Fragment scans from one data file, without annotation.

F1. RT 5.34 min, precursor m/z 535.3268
peak_mz=57.0332 int=202
peak_mz=71.0488 int=570
peak_mz=275.1647 int=121
peak_mz=319.1893 int=159
peak_mz=321.2068 int=118
peak_mz=377.2327 int=999

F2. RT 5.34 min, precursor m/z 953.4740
peak_mz=71.0125 int=628
peak_mz=73.0281 int=178
peak_mz=85.0283 int=319
peak_mz=89.0229 int=288
peak_mz=101.0231 int=986
peak_mz=113.0228 int=301
peak_mz=131.0339 int=999
peak_mz=329.2476 int=574
peak_mz=701.4191 int=216
peak_mz=745.4138 int=636

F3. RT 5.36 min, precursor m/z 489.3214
peak_mz=57.0332 int=452
peak_mz=59.0125 int=117
peak_mz=71.0488 int=999
peak_mz=219.1382 int=123
peak_mz=275.1648 int=200
peak_mz=305.1752 int=193
peak_mz=319.1909 int=245
peak_mz=321.2066 int=446
peak_mz=359.2223 int=142
peak_mz=377.2328 int=724

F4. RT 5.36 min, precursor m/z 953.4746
peak_mz=71.0124 int=461
peak_mz=97.0696 int=252
peak_mz=101.0233 int=999
peak_mz=104.0869 int=239
peak_mz=131.0342 int=292
peak_mz=503.0969 int=300
peak_mz=521.5157 int=277
peak_mz=679.0868 int=368

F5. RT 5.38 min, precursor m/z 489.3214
peak_mz=57.0333 int=494
peak_mz=59.0125 int=135
peak_mz=60.9918 int=126
peak_mz=71.0489 int=999
peak_mz=275.1649 int=182
peak_mz=305.1755 int=194
peak_mz=319.1910 int=249
peak_mz=321.2068 int=410
peak_mz=359.2220 int=139
peak_mz=377.2329 int=748

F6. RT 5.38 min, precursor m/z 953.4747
peak_mz=67.1850 int=733
peak_mz=72.8664 int=617
peak_mz=88.3920 int=739
peak_mz=130.4400 int=999
peak_mz=145.0859 int=734
peak_mz=157.9140 int=682
peak_mz=221.3295 int=830
peak_mz=309.9845 int=791

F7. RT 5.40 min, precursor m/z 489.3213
peak_mz=57.0332 int=515
peak_mz=59.0125 int=171
peak_mz=60.9917 int=43
peak_mz=69.0332 int=75
peak_mz=71.0489 int=999
peak_mz=83.0490 int=54
peak_mz=149.0962 int=32
peak_mz=177.1274 int=52
peak_mz=219.1382 int=73

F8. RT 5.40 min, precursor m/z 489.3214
peak_mz=57.0333 int=55
peak_mz=71.0489 int=116
peak_mz=275.1649 int=61
peak_mz=305.1754 int=79
peak_mz=319.1908 int=80
peak_mz=321.2066 int=81
peak_mz=377.2328 int=999
peak_mz=489.3220 int=31

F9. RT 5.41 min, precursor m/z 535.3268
peak_mz=57.0333 int=508
peak_mz=71.0490 int=999
peak_mz=107.1444 int=93
peak_mz=176.9579 int=91
peak_mz=179.0644 int=91
peak_mz=247.8452 int=117

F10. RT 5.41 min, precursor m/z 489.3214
peak_mz=57.0332 int=455
peak_mz=59.0125 int=124
peak_mz=60.9918 int=114
peak_mz=71.0489 int=999
peak_mz=275.1647 int=198
peak_mz=305.1754 int=203
peak_mz=319.1910 int=256
peak_mz=321.2066 int=418
peak_mz=359.2228 int=164
peak_mz=377.2327 int=777

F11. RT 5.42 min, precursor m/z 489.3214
peak_mz=57.0333 int=63
peak_mz=71.0490 int=128
peak_mz=275.1649 int=58
peak_mz=305.1757 int=71
peak_mz=319.1910 int=89
peak_mz=321.2065 int=81
peak_mz=377.2328 int=999
peak_mz=489.3217 int=35

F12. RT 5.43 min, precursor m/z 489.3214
peak_mz=57.0332 int=476
peak_mz=59.0127 int=131
peak_mz=71.0488 int=999
peak_mz=219.1389 int=156
peak_mz=275.1668 int=208
peak_mz=305.1756 int=208
peak_mz=319.1898 int=254
peak_mz=321.2069 int=479
peak_mz=359.2229 int=198
peak_mz=377.2328 int=887

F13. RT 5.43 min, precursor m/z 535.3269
peak_mz=71.0487 int=244
peak_mz=79.0699 int=198
peak_mz=106.0874 int=181
peak_mz=121.0166 int=170
peak_mz=137.9044 int=194
peak_mz=377.2325 int=999

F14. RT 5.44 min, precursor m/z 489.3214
peak_mz=57.0332 int=49
peak_mz=71.0489 int=100
peak_mz=275.1642 int=57
peak_mz=305.1756 int=49
peak_mz=319.1928 int=77
peak_mz=321.2068 int=80
peak_mz=359.2207 int=43
peak_mz=377.2327 int=999
peak_mz=489.3206 int=40

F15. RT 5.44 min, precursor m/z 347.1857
peak_mz=99.0439 int=234
peak_mz=121.0641 int=280
peak_mz=149.0591 int=999
peak_mz=167.0705 int=289
peak_mz=169.1501 int=242
peak_mz=229.8383 int=222

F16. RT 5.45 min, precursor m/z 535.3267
peak_mz=60.0241 int=169
peak_mz=97.1292 int=177
peak_mz=215.2458 int=426
peak_mz=215.2747 int=625
peak_mz=304.2832 int=226
peak_mz=377.2321 int=999

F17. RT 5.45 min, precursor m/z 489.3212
peak_mz=57.0332 int=506
peak_mz=59.0126 int=90
peak_mz=60.9918 int=85
peak_mz=71.0489 int=999
peak_mz=219.1388 int=108
peak_mz=275.1648 int=180
peak_mz=305.1772 int=219
peak_mz=319.1908 int=215
peak_mz=321.2067 int=497
peak_mz=377.2334 int=876

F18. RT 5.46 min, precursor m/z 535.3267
peak_mz=98.3528 int=958
peak_mz=115.7088 int=765
peak_mz=126.6162 int=999
peak_mz=127.6509 int=846
peak_mz=190.4656 int=905
peak_mz=205.5004 int=801
peak_mz=217.4508 int=779
peak_mz=221.3461 int=949
peak_mz=280.7780 int=732
peak_mz=415.5793 int=795

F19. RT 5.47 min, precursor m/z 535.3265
peak_mz=60.9520 int=101
peak_mz=215.2648 int=999
peak_mz=304.2829 int=142
peak_mz=377.2321 int=587
peak_mz=424.9171 int=139
peak_mz=459.4692 int=138

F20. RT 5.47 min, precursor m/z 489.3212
peak_mz=57.0333 int=470
peak_mz=59.0124 int=114
peak_mz=60.9917 int=79
peak_mz=71.0489 int=999
peak_mz=275.1630 int=128
peak_mz=305.1740 int=89
peak_mz=319.1908 int=378
peak_mz=321.2067 int=508
peak_mz=359.2224 int=91
peak_mz=377.2335 int=949

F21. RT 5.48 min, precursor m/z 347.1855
peak_mz=149.0591 int=497
peak_mz=151.9740 int=289
peak_mz=167.0706 int=621
peak_mz=169.0397 int=319
peak_mz=176.7958 int=313
peak_mz=303.1975 int=999

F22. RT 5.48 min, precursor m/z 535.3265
peak_mz=52.8563 int=506
peak_mz=59.2537 int=603
peak_mz=102.3717 int=610
peak_mz=107.7781 int=710
peak_mz=221.3533 int=999
peak_mz=237.1729 int=633
peak_mz=278.6445 int=732
peak_mz=498.7417 int=749

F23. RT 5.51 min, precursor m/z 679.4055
peak_mz=59.0126 int=418
peak_mz=66.0871 int=106
peak_mz=154.0007 int=127
peak_mz=167.8089 int=137
peak_mz=221.8940 int=118
peak_mz=407.3320 int=137
peak_mz=471.3493 int=999

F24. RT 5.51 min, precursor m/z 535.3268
peak_mz=73.2638 int=562
peak_mz=76.0191 int=523
peak_mz=102.5408 int=575
peak_mz=107.1883 int=546
peak_mz=119.4523 int=545
peak_mz=132.3125 int=603
peak_mz=134.0360 int=758
peak_mz=169.6120 int=584
peak_mz=221.3410 int=999
peak_mz=283.3860 int=700

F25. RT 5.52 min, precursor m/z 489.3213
peak_mz=57.0334 int=235
peak_mz=71.0489 int=675
peak_mz=85.0645 int=208
peak_mz=179.1443 int=138
peak_mz=219.1386 int=126
peak_mz=321.2080 int=239
peak_mz=377.2356 int=144
peak_mz=385.6967 int=111
peak_mz=489.3195 int=999

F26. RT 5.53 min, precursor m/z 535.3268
peak_mz=84.9822 int=124
peak_mz=134.0364 int=592
peak_mz=159.8205 int=136
peak_mz=193.0483 int=909
peak_mz=326.1123 int=546
peak_mz=377.2350 int=999
peak_mz=489.3204 int=312
peak_mz=531.0363 int=138

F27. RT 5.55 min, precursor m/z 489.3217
peak_mz=71.0488 int=999
peak_mz=85.0644 int=240
peak_mz=129.8282 int=174
peak_mz=266.1590 int=175
peak_mz=485.7381 int=224

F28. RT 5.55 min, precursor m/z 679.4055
peak_mz=304.2904 int=70
peak_mz=338.8506 int=43
peak_mz=341.3674 int=41
peak_mz=471.3475 int=999

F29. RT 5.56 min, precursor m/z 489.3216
peak_mz=71.0490 int=97
peak_mz=163.2007 int=74
peak_mz=321.2074 int=79
peak_mz=377.2330 int=999
peak_mz=489.3217 int=390

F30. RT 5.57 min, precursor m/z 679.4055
peak_mz=64.0778 int=74
peak_mz=143.8704 int=74
peak_mz=205.0364 int=85
peak_mz=304.2930 int=190
peak_mz=471.3451 int=999
peak_mz=610.3584 int=89

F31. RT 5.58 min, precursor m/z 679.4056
peak_mz=64.9299 int=231
peak_mz=155.1689 int=225
peak_mz=207.8165 int=240
peak_mz=274.2111 int=258
peak_mz=304.2792 int=333
peak_mz=471.3477 int=999

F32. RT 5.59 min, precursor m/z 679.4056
peak_mz=98.9228 int=113
peak_mz=131.1239 int=117
peak_mz=148.9523 int=112
peak_mz=207.8064 int=120
peak_mz=471.3474 int=999

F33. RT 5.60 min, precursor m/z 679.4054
peak_mz=75.0527 int=727
peak_mz=197.8214 int=849
peak_mz=304.2786 int=999
peak_mz=446.1812 int=762
peak_mz=478.0923 int=846

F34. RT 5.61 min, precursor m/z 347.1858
peak_mz=57.0332 int=77
peak_mz=108.0204 int=621
peak_mz=123.0437 int=999
peak_mz=199.0758 int=75

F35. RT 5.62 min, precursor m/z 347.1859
peak_mz=81.8869 int=84
peak_mz=108.0198 int=106
peak_mz=123.0439 int=999
peak_mz=179.9466 int=85
peak_mz=274.1572 int=94

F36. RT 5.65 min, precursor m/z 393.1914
peak_mz=143.9794 int=999
peak_mz=162.1943 int=810
peak_mz=205.2348 int=898
peak_mz=323.8427 int=883

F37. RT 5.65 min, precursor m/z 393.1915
peak_mz=66.4662 int=794
peak_mz=74.5292 int=751
peak_mz=76.0424 int=829
peak_mz=80.2438 int=773
peak_mz=109.1529 int=957
peak_mz=114.5579 int=839
peak_mz=128.6886 int=999
peak_mz=158.5576 int=835
peak_mz=170.7982 int=915
peak_mz=249.9029 int=962

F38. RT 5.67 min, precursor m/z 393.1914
peak_mz=66.0268 int=863
peak_mz=125.9385 int=962
peak_mz=140.9621 int=804
peak_mz=386.1257 int=999

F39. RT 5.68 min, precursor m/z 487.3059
peak_mz=52.9601 int=844
peak_mz=56.9443 int=698
peak_mz=57.0331 int=999
peak_mz=165.0508 int=854

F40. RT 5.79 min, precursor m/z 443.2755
peak_mz=71.0488 int=72
peak_mz=117.0543 int=66
peak_mz=130.0860 int=132
peak_mz=186.1489 int=139
peak_mz=230.1390 int=999

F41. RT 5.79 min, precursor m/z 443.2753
peak_mz=71.0488 int=334
peak_mz=85.0645 int=224
peak_mz=114.0911 int=56
peak_mz=116.0702 int=191
peak_mz=117.0543 int=112
peak_mz=130.0860 int=570
peak_mz=168.1380 int=46
peak_mz=186.1488 int=336
peak_mz=230.1390 int=999

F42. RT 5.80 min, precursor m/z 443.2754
peak_mz=71.0489 int=64
peak_mz=117.0543 int=65
peak_mz=130.0860 int=134
peak_mz=186.1489 int=135
peak_mz=230.1390 int=999

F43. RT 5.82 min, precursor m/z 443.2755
peak_mz=71.0489 int=54
peak_mz=117.0544 int=61
peak_mz=130.0860 int=130
peak_mz=186.1489 int=133
peak_mz=230.1390 int=999

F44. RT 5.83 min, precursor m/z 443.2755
peak_mz=69.0332 int=143
peak_mz=71.0489 int=568
peak_mz=85.0645 int=786
peak_mz=100.0755 int=40
peak_mz=114.0913 int=43
peak_mz=116.0703 int=793
peak_mz=117.0546 int=117
peak_mz=130.0859 int=999
peak_mz=186.1493 int=42
peak_mz=230.1394 int=94

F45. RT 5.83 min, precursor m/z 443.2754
peak_mz=71.0489 int=57
peak_mz=85.0644 int=31
peak_mz=117.0542 int=58
peak_mz=130.0860 int=124
peak_mz=186.1488 int=128
peak_mz=230.1390 int=999

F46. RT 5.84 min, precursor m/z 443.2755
peak_mz=71.0489 int=289
peak_mz=85.0646 int=194
peak_mz=114.0907 int=45
peak_mz=116.0702 int=191
peak_mz=117.0542 int=98
peak_mz=130.0860 int=477
peak_mz=168.1377 int=33
peak_mz=186.1489 int=289
peak_mz=230.1390 int=999

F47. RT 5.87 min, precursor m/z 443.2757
peak_mz=71.0489 int=73
peak_mz=117.0542 int=55
peak_mz=130.0860 int=127
peak_mz=186.1487 int=128
peak_mz=215.8256 int=36
peak_mz=230.1390 int=999

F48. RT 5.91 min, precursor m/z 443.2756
peak_mz=71.0489 int=334
peak_mz=85.0645 int=269
peak_mz=114.0909 int=31
peak_mz=116.0702 int=177
peak_mz=117.0542 int=89
peak_mz=130.0861 int=609
peak_mz=186.1492 int=344
peak_mz=194.1180 int=36
peak_mz=218.0588 int=39
peak_mz=230.1392 int=999

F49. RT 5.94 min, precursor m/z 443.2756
peak_mz=58.9007 int=48
peak_mz=71.0488 int=267
peak_mz=85.0647 int=115
peak_mz=116.0702 int=81
peak_mz=130.0859 int=483
peak_mz=186.1493 int=311
peak_mz=212.9166 int=50
peak_mz=230.1386 int=999

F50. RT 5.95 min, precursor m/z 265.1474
peak_mz=96.9587 int=999
peak_mz=265.1476 int=349

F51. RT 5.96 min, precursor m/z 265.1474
peak_mz=96.9588 int=561
peak_mz=112.9841 int=28
peak_mz=215.8464 int=98
peak_mz=265.1476 int=999

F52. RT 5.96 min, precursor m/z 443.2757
peak_mz=71.0487 int=350
peak_mz=72.9230 int=78
peak_mz=102.9545 int=73
peak_mz=113.0574 int=66
peak_mz=130.0864 int=514
peak_mz=186.1483 int=274
peak_mz=229.7995 int=76
peak_mz=230.1390 int=999

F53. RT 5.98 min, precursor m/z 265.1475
peak_mz=50.9633 int=27
peak_mz=71.8815 int=24
peak_mz=96.9587 int=613
peak_mz=103.9126 int=23
peak_mz=112.9840 int=56
peak_mz=215.8281 int=48
peak_mz=215.8523 int=90
peak_mz=233.8875 int=27
peak_mz=265.1472 int=999

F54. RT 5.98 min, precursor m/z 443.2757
peak_mz=71.0489 int=500
peak_mz=85.0644 int=750
peak_mz=112.8735 int=509
peak_mz=116.0704 int=873
peak_mz=130.0862 int=999
peak_mz=287.2574 int=467

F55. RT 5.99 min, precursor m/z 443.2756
peak_mz=71.0490 int=198
peak_mz=102.9551 int=237
peak_mz=112.9464 int=123
peak_mz=113.9113 int=140
peak_mz=130.0858 int=456
peak_mz=186.1493 int=210
peak_mz=230.1384 int=999

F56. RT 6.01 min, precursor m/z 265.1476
peak_mz=52.9721 int=31
peak_mz=85.9193 int=37
peak_mz=96.9586 int=439
peak_mz=112.9842 int=70
peak_mz=114.0709 int=35
peak_mz=141.1494 int=29
peak_mz=218.0401 int=64
peak_mz=265.1475 int=999

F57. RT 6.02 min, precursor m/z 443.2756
peak_mz=71.0489 int=233
peak_mz=102.9552 int=170
peak_mz=130.0863 int=337
peak_mz=145.0182 int=159
peak_mz=186.1484 int=213
peak_mz=230.1389 int=999
peak_mz=261.2093 int=161
peak_mz=419.4915 int=148

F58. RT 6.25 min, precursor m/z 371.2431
peak_mz=143.1065 int=70
peak_mz=157.1222 int=999
peak_mz=171.1379 int=255

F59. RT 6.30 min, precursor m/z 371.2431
peak_mz=157.1222 int=85
peak_mz=171.1378 int=999

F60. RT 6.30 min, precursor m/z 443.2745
peak_mz=59.0128 int=828
peak_mz=61.7222 int=665
peak_mz=81.8309 int=750
peak_mz=83.7787 int=681
peak_mz=125.6408 int=858
peak_mz=130.0865 int=999
peak_mz=137.3436 int=728
peak_mz=180.4007 int=865
peak_mz=221.3336 int=871
peak_mz=256.7957 int=679

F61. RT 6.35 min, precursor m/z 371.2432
peak_mz=157.1221 int=109
peak_mz=171.1379 int=999
peak_mz=199.1696 int=56

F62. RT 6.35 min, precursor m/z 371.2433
peak_mz=157.1225 int=121
peak_mz=171.1379 int=999

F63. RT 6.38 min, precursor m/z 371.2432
peak_mz=53.1019 int=45
peak_mz=60.4665 int=56
peak_mz=72.7864 int=49
peak_mz=92.5155 int=50
peak_mz=157.1227 int=179
peak_mz=171.1380 int=999
peak_mz=174.1107 int=51
peak_mz=221.3379 int=64

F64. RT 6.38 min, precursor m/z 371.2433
peak_mz=157.1223 int=123
peak_mz=171.1379 int=999
peak_mz=199.1693 int=45

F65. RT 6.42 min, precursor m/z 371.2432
peak_mz=68.9136 int=71
peak_mz=79.0541 int=71
peak_mz=87.0445 int=72
peak_mz=171.1377 int=999
peak_mz=182.1333 int=85

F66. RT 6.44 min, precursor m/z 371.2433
peak_mz=157.1227 int=122
peak_mz=171.1380 int=999

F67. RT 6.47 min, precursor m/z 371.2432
peak_mz=112.9071 int=240
peak_mz=171.1375 int=999
peak_mz=184.8927 int=219
peak_mz=348.1239 int=218

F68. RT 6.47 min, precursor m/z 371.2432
peak_mz=157.1224 int=123
peak_mz=171.1378 int=999

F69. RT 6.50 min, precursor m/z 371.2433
peak_mz=82.9841 int=33
peak_mz=137.9090 int=34
peak_mz=142.8693 int=36
peak_mz=157.1223 int=82
peak_mz=159.0738 int=40
peak_mz=171.1378 int=999
peak_mz=199.1702 int=57
peak_mz=287.7448 int=35

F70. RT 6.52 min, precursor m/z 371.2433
peak_mz=157.1222 int=142
peak_mz=171.1378 int=999
peak_mz=216.4774 int=131

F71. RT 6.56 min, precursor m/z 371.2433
peak_mz=115.0579 int=34
peak_mz=157.1223 int=144
peak_mz=157.8095 int=32
peak_mz=159.2062 int=32
peak_mz=171.1378 int=999
peak_mz=304.2830 int=42
peak_mz=355.9807 int=31

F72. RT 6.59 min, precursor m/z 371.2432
peak_mz=50.0124 int=34
peak_mz=157.1224 int=174
peak_mz=171.1379 int=999
peak_mz=273.0934 int=37
peak_mz=304.2854 int=39

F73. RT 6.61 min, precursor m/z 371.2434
peak_mz=119.0781 int=44
peak_mz=157.1222 int=172
peak_mz=171.1378 int=999
peak_mz=199.1700 int=46
peak_mz=220.1516 int=41

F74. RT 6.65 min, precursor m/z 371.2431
peak_mz=156.0745 int=38
peak_mz=157.1221 int=86
peak_mz=171.1380 int=999
peak_mz=304.2873 int=50
peak_mz=304.7811 int=40

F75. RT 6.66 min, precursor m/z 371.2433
peak_mz=52.8712 int=69
peak_mz=54.1673 int=87
peak_mz=99.4264 int=67
peak_mz=157.1217 int=87
peak_mz=167.2583 int=89
peak_mz=171.1380 int=999
peak_mz=221.3290 int=100
peak_mz=272.3594 int=81

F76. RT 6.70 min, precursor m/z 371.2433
peak_mz=53.2681 int=107
peak_mz=62.2692 int=87
peak_mz=77.5801 int=89
peak_mz=78.7164 int=95
peak_mz=81.3986 int=87
peak_mz=95.3845 int=93
peak_mz=146.7976 int=87
peak_mz=157.1220 int=91
peak_mz=171.1376 int=999
peak_mz=211.5063 int=105

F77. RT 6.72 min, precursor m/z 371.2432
peak_mz=68.9541 int=56
peak_mz=157.1225 int=237
peak_mz=171.1377 int=999
peak_mz=272.9919 int=64
